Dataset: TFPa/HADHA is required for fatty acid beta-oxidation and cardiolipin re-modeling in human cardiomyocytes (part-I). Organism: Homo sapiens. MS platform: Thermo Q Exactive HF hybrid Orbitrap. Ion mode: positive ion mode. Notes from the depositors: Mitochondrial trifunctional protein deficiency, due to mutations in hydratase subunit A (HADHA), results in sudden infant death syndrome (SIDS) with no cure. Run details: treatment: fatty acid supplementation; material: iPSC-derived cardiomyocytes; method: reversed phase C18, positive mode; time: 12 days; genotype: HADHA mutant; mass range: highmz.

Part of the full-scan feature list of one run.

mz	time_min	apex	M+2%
1482.9420	9.52	6.8e4	-
1556.9233	9.52	5.7e4	-
1607.3898	9.52	5.7e4	-
1513.4298	9.52	5.1e4	-
1529.9289	9.52	5.1e4	-
1492.4458	9.52	4.2e4	-
1547.0670	9.52	1.2e5	-
1494.4466	9.52	1.1e5	-
1593.8927	9.52	8.5e4	-
1472.4545	9.52	7.9e4	-
1504.4441	9.52	6.6e4	-
1474.4715	9.52	6.3e4	-
1532.0463	9.52	6.1e4	-
1693.8228	9.52	5.3e4	-
1557.4264	9.52	5.2e4	-
1597.3904	9.52	4.8e4	-
1549.4356	9.53	1.8e5	-
1529.4438	9.53	7.7e4	-
1599.9079	9.53	5.6e4	-
1608.3917	9.54	7.1e4	-
1514.4374	9.54	6.7e4	90
1506.4557	9.54	1.7e5	-
1525.4292	9.54	7.7e4	-
1583.9206	9.54	5.6e4	-
1641.8848	9.54	4.8e4	-
1613.8698	9.54	4.5e4	-
1485.4688	9.55	2.3e5	-
1550.4374	9.55	1.7e5	-
1487.4839	9.55	1.2e5	-
1484.4633	9.55	1.1e5	-
1548.0786	9.55	1.1e5	-
1477.2058	9.55	9.2e4	-
1572.9001	9.55	7.5e4	-
1548.4223	9.55	7.5e4	-
1505.4474	9.55	7.4e4	-
1664.8844	9.55	7.3e4	-
1539.4324	9.55	5.2e4	-
1637.3703	9.55	5.1e4	-
1587.9346	9.56	9.0e4	-
1558.4333	9.56	6.1e4	-
1549.9304	9.56	2.1e5	31
1454.2182	9.56	1.7e5	-
1516.9468	9.56	1.7e5	-
1471.2479	9.56	1.6e5	49
1517.4500	9.56	1.5e5	-
1555.1273	9.56	1.2e5	48
1435.9973	9.56	7.5e4	-
1528.4414	9.56	7.4e4	-
1454.2829	9.56	6.6e4	-
1575.4142	9.56	6.5e4	88
1438.0027	9.56	6.1e4	-
1503.4507	9.56	5.3e4	-
1587.4061	9.56	4.6e4	-
1570.4250	9.56	4.4e4	-
1508.9630	9.56	4.4e5	-
1577.9140	9.56	4.2e5	86
1507.4538	9.56	2.8e5	-
1491.9570	9.56	2.8e5	-
1513.9342	9.56	2.0e5	-
1486.4701	9.56	1.9e5	-
1579.4155	9.56	1.8e5	-
1541.1125	9.56	1.7e5	44
1486.9768	9.56	1.5e5	52
1592.9061	9.56	1.4e5	-
1561.9397	9.56	1.3e5	-
1591.4203	9.56	1.1e5	-
1578.4128	9.56	1.1e5	-
1617.9150	9.56	1.1e5	-
1551.4367	9.56	1.1e5	-
1476.2035	9.56	1.0e5	-
1566.9089	9.56	1.0e5	-
1538.4366	9.56	9.2e4	-
1531.4559	9.56	9.1e4	-
1621.9028	9.56	8.6e4	-
1546.4368	9.56	8.3e4	-
1606.9203	9.56	8.1e4	-
1488.4810	9.56	8.0e4	-
1594.8934	9.56	7.8e4	-
1549.0756	9.56	7.6e4	-
1471.3129	9.56	7.5e4	-
1589.4174	9.56	7.3e4	-
1651.3847	9.56	6.8e4	-
1573.9020	9.56	6.7e4	-
1609.3917	9.56	6.6e4	-
1571.8958	9.56	6.6e4	-
1604.4025	9.56	6.5e4	-
1854.4685	9.56	4.5e4	-
1532.9633	9.57	2.4e5	-
1203.3338	9.57	2.4e5	84
1523.4809	9.57	2.2e5	-
1637.8726	9.57	1.4e5	56
1597.9023	9.57	8.4e4	-
1582.9240	9.57	7.4e4	-
1620.4014	9.57	5.5e4	-
1528.9259	9.57	5.4e4	-
1202.3333	9.58	1.6e5	-
1557.9260	9.58	9.1e4	-
1588.9402	9.58	8.4e4	-
1538.9358	9.58	7.7e4	-
1527.4387	9.58	6.4e4	-
